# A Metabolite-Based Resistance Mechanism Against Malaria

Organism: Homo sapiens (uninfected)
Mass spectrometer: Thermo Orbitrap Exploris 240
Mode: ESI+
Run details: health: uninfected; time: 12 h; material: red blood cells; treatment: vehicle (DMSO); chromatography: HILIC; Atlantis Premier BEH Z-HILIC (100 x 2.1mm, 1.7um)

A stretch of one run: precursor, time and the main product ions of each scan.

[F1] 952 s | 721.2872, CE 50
654.359;100  631.847;87  446.997;81  467.184;75

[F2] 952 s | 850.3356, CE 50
767.436;100  521.787;72

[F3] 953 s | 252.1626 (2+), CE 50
84.081;100  117.102;36  100.076;26  129.102;15  375.227;13  169.097;11  252.162;10  133.615;10  183.151;9  228.170;9  102.055;8  130.087;8  57.341;8  103.683;7  133.863;7  56.049;7  122.232;7  64.228;7  100.591;7

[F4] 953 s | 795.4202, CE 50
110.071;100  84.081;64  86.096;51  100.699;44  179.569;42

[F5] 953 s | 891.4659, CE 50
767.446;100  654.360;94  768.446;76  553.308;47  749.447;43  750.427;42  405.225;42  655.368;39  497.213;38  524.244;36  738.420;35  795.408;32  593.332;32  867.482;31  554.282;31  595.352;31  772.934;31  637.322;30  569.320;28  441.197;28  417.210;27  579.346;24

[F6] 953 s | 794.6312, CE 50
110.071;100  232.777;39  773.927;36  84.081;35  566.294;31  87.887;31  507.414;30  541.546;30  208.908;30

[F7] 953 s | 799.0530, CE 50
767.448;100  796.010;55  654.358;44  621.334;43  710.407;40

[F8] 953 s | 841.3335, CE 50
767.441;100  654.354;87  553.308;49  768.443;39  655.363;34  637.331;33  772.425;32  445.210;30  772.925;28  467.190;28  538.225;23  524.248;22  839.432;22  612.379;22  656.364;21  400.161;21  546.260;20  820.479;20  636.847;20  795.416;19  656.872;19  425.214;19

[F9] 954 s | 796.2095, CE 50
3634.128;100  3594.659;92  925.500;78

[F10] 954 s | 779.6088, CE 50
428.414;100

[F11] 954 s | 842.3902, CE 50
654.357;100  767.448;54

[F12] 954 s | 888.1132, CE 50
110.071;100  129.103;43  120.081;39  226.948;18  853.818;17  526.267;16  554.984;15  390.900;15

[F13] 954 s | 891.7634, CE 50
866.488;100  655.366;85  654.360;81  768.457;73  773.434;71  704.353;69  697.354;69  530.288;66  636.843;64  553.311;63

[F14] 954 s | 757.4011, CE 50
654.362;100  757.400;86  637.345;84  553.311;67  667.355;54  547.231;51  533.335;48  481.224;48  431.237;47

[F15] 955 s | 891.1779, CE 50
654.359;100  767.442;89  553.310;49  768.446;44  655.365;44  772.431;38  866.505;38  749.445;34  400.162;32  820.478;29  554.291;29  637.329;27  524.245;27  497.217;27  467.188;26  441.192;26  726.390;25  867.499;25  831.455;25  484.286;23  773.420;23  538.226;23

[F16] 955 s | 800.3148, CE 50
767.442;100

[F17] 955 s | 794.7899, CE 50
110.071;100  120.081;65  251.820;45  580.012;44  91.085;43  155.855;43  219.235;42  149.067;39

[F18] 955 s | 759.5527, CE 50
654.358;100  486.324;45

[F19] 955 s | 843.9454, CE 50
767.443;100  654.355;71  693.394;41  423.193;29  553.308;27

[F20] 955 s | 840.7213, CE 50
767.439;100  654.361;70  820.478;45  553.313;34  655.364;33  726.384;32  768.453;32  637.333;31  749.445;30  467.187;29  494.271;27  538.225;22  530.297;21  772.924;21  477.247;21  772.422;19  613.362;19  466.283;19  417.215;18  569.326;17  540.291;16  652.340;16

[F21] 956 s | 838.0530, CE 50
110.071;100  393.852;41  120.081;40  147.996;34

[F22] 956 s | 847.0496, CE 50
654.360;100  605.200;80  576.342;74

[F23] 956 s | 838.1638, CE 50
4523.398;100  2411.545;96  4521.008;94  1440.008;86  1006.166;85  1325.645;79  1177.099;78

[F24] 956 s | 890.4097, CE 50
767.441;100  654.356;90  768.445;46  553.311;40  866.504;35  467.189;34  655.362;32  749.442;31  820.478;31  637.329;29  772.420;28  656.365;23  772.927;22  466.280;21  524.248;21  445.209;20  867.500;20  813.424;19  795.414;19  806.424;18  621.349;18  775.432;17

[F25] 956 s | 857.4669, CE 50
817.195;100

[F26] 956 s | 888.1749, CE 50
767.363;100  435.762;96  558.712;94  817.774;91  452.483;90  551.168;85  867.407;82  729.438;81  444.358;80  787.517;80  720.003;79  823.104;78  526.732;78  594.243;78  431.278;77  560.884;73  849.810;73  730.125;72  402.035;72  583.768;72  499.550;71  874.107;70

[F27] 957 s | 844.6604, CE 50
767.429;100  840.161;91

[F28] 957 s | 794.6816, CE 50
110.071;100  84.081;95  86.096;76  551.097;58  515.273;56  789.954;55  120.079;54  201.015;51  488.533;49

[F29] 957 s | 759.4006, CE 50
654.360;100  504.274;62

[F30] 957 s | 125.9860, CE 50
108.044;100  84.960;69  62.001;44  92.019;42  85.911;39

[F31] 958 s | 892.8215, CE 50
767.446;100  654.364;86  637.339;78  768.435;76  608.559;58  553.307;57  420.825;56

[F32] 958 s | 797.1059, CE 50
654.358;100  767.435;96  553.310;56  467.189;49  768.440;47  693.378;38  772.418;35  655.365;35  656.366;34  637.329;31  772.932;29  554.284;29  538.224;26  621.347;25  593.331;24  728.909;23  749.430;23  466.283;21  750.426;21  471.263;20  733.421;20  524.245;20

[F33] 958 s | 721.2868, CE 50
518.878;100  654.355;97  497.217;90  557.054;83  430.249;82  457.542;78  471.249;77  466.264;77  426.646;76

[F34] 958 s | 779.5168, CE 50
528.955;100  400.470;89  451.184;87

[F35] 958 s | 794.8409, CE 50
110.071;100  84.081;91  274.019;37  397.210;37  86.096;35

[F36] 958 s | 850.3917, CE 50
847.063;100  479.042;59

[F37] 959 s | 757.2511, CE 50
654.358;100  467.188;68  749.441;53  747.802;52  737.397;46  497.214;45  553.312;45  538.223;43  479.778;43  710.655;39  618.002;39  404.718;38

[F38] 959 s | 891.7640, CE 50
767.447;100  654.369;64  637.334;55  882.295;53  714.351;44

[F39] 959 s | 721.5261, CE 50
465.255;100  719.291;99

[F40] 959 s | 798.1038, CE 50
653.350;100  406.599;76

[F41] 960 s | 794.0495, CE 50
3280.400;100  2820.005;97  1881.581;86

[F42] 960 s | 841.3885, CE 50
767.440;100  654.357;97  553.308;49  768.443;41  655.362;39  467.189;35  538.229;29  772.423;29  772.929;28  656.371;28  820.483;27  750.434;26  749.446;25  831.147;24  524.243;24  693.383;23  400.161;22  637.327;21  839.437;20  813.410;19  466.276;19  554.287;18

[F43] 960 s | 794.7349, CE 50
110.072;100  84.081;66  120.081;45  129.102;45

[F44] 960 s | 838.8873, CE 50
110.071;100  129.103;45  120.081;41  111.074;13

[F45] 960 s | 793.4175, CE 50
633.380;100  253.879;96  204.944;91  268.221;90

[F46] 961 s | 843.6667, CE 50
767.446;100  654.361;80  768.447;57  655.366;42  553.308;38  795.428;38  812.424;36  772.939;35  637.323;31  554.283;31  719.448;31  696.385;30  773.427;28  524.781;28

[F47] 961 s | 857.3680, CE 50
790.476;100  725.930;99  811.750;75  789.972;62  661.416;57  647.347;54  740.779;54  552.544;52  606.308;50

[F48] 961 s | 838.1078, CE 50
110.071;100  120.081;50  443.429;33  555.469;32  491.352;31  592.920;29  108.951;28

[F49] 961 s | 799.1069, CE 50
767.440;100  654.354;58  723.416;55  507.539;43  476.262;42

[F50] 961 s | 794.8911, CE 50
527.941;100  636.072;84

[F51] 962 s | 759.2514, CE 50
553.304;100  654.350;95

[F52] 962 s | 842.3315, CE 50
654.358;100  767.443;81  837.720;61  652.341;54

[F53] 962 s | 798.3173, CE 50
2629.046;100  1931.790;81  1007.529;76

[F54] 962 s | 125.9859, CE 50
108.044;100  84.960;45  91.307;33  91.339;32  48.657;31

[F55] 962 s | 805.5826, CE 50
805.589;100  757.945;93  757.768;93  736.418;89  407.970;86  450.798;85  442.365;81  513.427;78  662.667;77  765.863;75  615.552;74  522.192;73  771.365;72  504.410;72  433.196;69  408.152;68  551.859;67

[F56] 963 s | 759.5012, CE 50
637.338;100  654.359;91

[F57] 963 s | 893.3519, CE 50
767.442;100  654.357;76  553.309;59  890.650;42  476.259;42  768.416;42  473.951;39

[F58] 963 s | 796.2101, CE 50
480.403;100  432.746;80

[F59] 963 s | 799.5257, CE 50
767.434;100  654.361;95  553.299;55  407.219;49  555.298;44

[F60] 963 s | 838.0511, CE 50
110.071;100  228.433;44  94.146;40  92.224;39  315.584;36  163.592;34  94.131;33  109.252;33
